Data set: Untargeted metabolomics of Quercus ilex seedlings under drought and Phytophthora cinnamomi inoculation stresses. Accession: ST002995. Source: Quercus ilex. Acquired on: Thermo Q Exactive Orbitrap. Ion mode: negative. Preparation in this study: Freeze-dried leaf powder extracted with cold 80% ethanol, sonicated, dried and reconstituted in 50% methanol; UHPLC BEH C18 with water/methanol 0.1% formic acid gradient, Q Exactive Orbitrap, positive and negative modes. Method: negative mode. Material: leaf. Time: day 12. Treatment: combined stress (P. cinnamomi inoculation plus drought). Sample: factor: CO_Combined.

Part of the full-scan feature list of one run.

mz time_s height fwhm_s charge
78.9590 474 2.3e6 4 -
144.9233 474 2.1e6 7 -
615.2444 474 1.8e6 3 1
99.9256 474 8.8e5 49 -
112.9818 475 3.0e6 15 -
791.1438 476 1.6e6 3 1
677.1505 476 4.3e6 3 1
481.2289 476 2.5e6 3 1
711.3958 476 1.4e6 3 1
769.1767 476 1.1e6 3 1
117.9286 476 2.7e6 4 -
695.4007 476 2.2e6 3 1
78.9590 476 2.1e6 3 -
763.3891 476 9.3e5 3 1
445.2441 477 7.2e6 3 1
577.2863 477 3.6e6 4 1
507.2442 477 9.3e5 3 1
513.2311 477 8.6e5 4 1
475.2887 478 4.7e6 4 1
493.2473 478 1.4e6 4 1
853.1595 478 1.1e6 3 1
459.2729 478 8.9e5 4 1
739.1665 478 6.2e6 3 1
144.9233 478 2.1e6 4 -
577.2647 478 1.7e6 3 1
193.0868 480 2.1e6 3 1
89.0243 480 1.4e6 17 -
307.0797 480 8.9e5 3 1
305.0816 480 7.7e5 3 -
797.1720 481 2.1e6 4 1
769.1772 481 9.7e5 3 1
827.4433 481 2.1e6 3 1
227.1288 481 3.4e6 3 1
216.9283 481 1.1e6 44 -
551.3432 482 1.4e6 4 1
78.9590 482 2.2e6 3 -
242.1761 483 7.0e6 3 1
505.3018 483 1.1e6 3 1
310.1633 483 7.4e5 3 -
327.2174 483 4.0e6 4 1
925.4413 483 2.4e6 3 1
475.2887 483 1.3e6 3 1
408.3046 483 8.5e5 4 -
739.1664 484 1.8e6 3 1
639.3381 484 8.7e5 4 1
78.9590 485 2.3e6 5 -
144.9233 485 2.0e6 8 -
117.9286 485 2.6e6 3 -
577.2862 486 1.3e6 5 1
601.3228 486 7.9e5 5 1
495.2446 486 7.7e5 3 1
841.1984 486 8.7e5 4 1
841.4590 486 1.9e6 3 1
565.2864 486 9.8e5 3 1
781.1770 486 1.7e6 3 1
473.2730 487 1.7e6 4 1
685.3719 487 1.1e6 3 1
130.9440 487 8.3e6 2 -
405.2855 487 4.6e6 4 1
747.3724 487 1.3e6 3 1
77.2695 487 9.4e5 3 -
77.2682 487 7.5e5 3 -
781.3470 487 3.2e6 4 1
831.3760 487 1.1e6 3 1
112.9818 488 2.8e6 5 -
117.9286 488 2.5e6 2 -
587.2494 489 1.2e6 3 1
711.3957 489 1.1e6 3 1
857.4537 489 5.3e6 3 1
445.2441 489 3.3e6 4 1
78.9590 489 2.3e6 2 -
797.1719 489 1.0e6 5 1
925.4414 489 9.5e5 3 1
89.0243 490 1.4e6 11 -
117.9286 490 2.6e6 5 -
78.9590 491 2.1e6 3 -
471.2596 491 1.1e6 3 1
893.4305 492 2.4e6 3 1
927.4049 492 2.1e6 3 1
93.4982 492 1.5e6 2 -
93.4967 492 1.3e6 3 -
831.4299 492 9.7e5 4 1
913.3894 492 9.0e5 4 1
248.9468 492 8.2e5 25 -
565.2862 492 1.4e6 3 1
280.8981 492 1.1e6 65 -
977.4340 492 1.8e6 4 1
961.4183 492 7.7e5 3 1
781.1772 493 8.6e6 6 1
621.3465 493 1.6e6 4 1
553.3591 493 3.1e6 5 1
827.4436 494 2.0e6 3 1
443.2285 494 1.9e6 4 1
779.3833 496 2.7e6 3 1
601.3226 497 1.6e6 3 1
78.9590 497 2.1e6 5 -
114.9339 497 1.2e6 88 -
117.9286 498 2.7e6 2 -
89.0243 498 1.4e6 6 -
78.9590 498 2.4e6 4 -
811.1876 498 7.6e5 3 1
399.2361 499 3.0e6 3 1
467.2238 499 9.4e5 3 1
429.2256 499 7.6e5 3 1
895.1702 499 1.7e6 2 1
553.3595 499 2.7e6 4 1
549.2550 500 9.8e5 3 1
229.1443 500 7.6e5 3 -
551.3434 500 5.3e6 3 1
761.3731 500 2.3e6 3 1
619.3310 500 1.8e6 4 1
621.3470 500 7.9e5 3 -
693.3851 500 5.9e6 3 1
329.2331 500 2.8e6 3 1
641.2601 500 9.8e5 4 1
77.2681 501 9.0e5 2 -
831.3760 501 1.6e6 3 1
579.3020 501 1.5e6 9 -
685.3719 501 1.5e6 4 1
112.9816 502 2.6e6 3 -
747.3724 502 2.6e6 3 1
77.2695 502 2.0e6 3 -
77.2684 502 1.4e6 3 -
815.3601 502 8.2e5 4 1
781.3469 502 3.5e6 4 1
767.3316 502 7.9e5 4 1
78.9589 503 2.1e6 2 -
112.9815 503 3.0e6 4 -
405.2855 503 8.7e5 3 1
839.1825 504 1.9e6 3 1
855.4381 504 8.6e5 3 1
78.9590 504 2.1e6 4 -
99.9256 505 9.2e5 3 -
117.9286 505 2.7e6 12 -
144.9233 505 2.3e6 4 -
102.9567 505 1.2e6 20 -
248.9093 505 1.1e6 44 -
317.1425 505 1.3e6 3 1
89.0243 506 1.4e6 4 -
227.1651 507 1.8e6 3 1
857.4537 508 7.4e6 3 1
925.4411 508 1.6e6 3 1
239.1288 508 1.5e6 3 1
445.2441 508 1.9e6 3 1
144.9233 509 2.4e6 2 -
577.2862 510 4.3e6 3 1
98.9390 510 9.8e5 11 -
619.3311 510 8.0e5 7 1
287.2226 511 5.3e6 3 1
551.3432 511 2.6e6 10 -
78.9590 511 2.3e6 4 -
131.9442 511 1.8e6 24 -
355.2099 511 8.3e5 3 1
115.9205 511 4.7e6 11 -
226.9274 511 1.0e6 89 -
118.9266 511 7.5e5 40 -
117.9285 511 2.6e6 2 -
99.9256 511 9.6e5 7 -
389.2907 512 1.1e6 6 1
117.9286 513 2.6e6 2 1
102.9567 513 1.1e6 5 -
857.4538 513 4.1e6 3 1
925.4412 513 9.7e5 3 1
552.3466 513 8.5e5 7 -
839.1826 514 1.8e6 3 1
78.9590 514 2.0e6 3 -
559.2756 515 1.4e6 3 1
117.9286 515 2.7e6 8 -
891.1753 515 2.0e6 3 1
99.9256 516 9.8e5 8 -
937.1809 516 2.1e6 4 1
255.1059 516 1.2e6 3 1
184.9158 516 1.1e6 96 -
955.1395 516 8.7e5 3 1
78.9590 516 2.2e6 5 -
300.9317 516 9.3e5 41 -
293.1758 517 5.1e6 3 1
361.1630 517 7.9e5 3 1
112.9816 518 3.2e6 10 -
825.4278 518 1.1e6 3 1
695.4008 519 9.2e6 3 1
555.2443 519 8.1e5 3 1
763.3884 519 3.8e6 3 1
781.3471 519 1.2e6 3 1
447.2599 520 9.2e5 6 -
144.9233 520 2.4e6 1 -
89.0243 520 1.4e6 20 -
391.3064 520 4.7e6 4 1
232.9443 520 3.2e6 44 -
110.9757 521 5.1e6 107 -
115.9205 521 4.6e6 9 -
99.9256 521 9.4e5 5 -
131.9442 521 1.7e6 3 -
113.0251 521 7.8e5 3 -
895.4308 521 2.4e6 3 1
535.2757 521 1.1e6 3 1
827.4435 522 8.5e6 3 1
144.9233 522 2.3e6 4 -
78.9590 523 2.2e6 4 -
117.9286 523 2.5e6 5 -
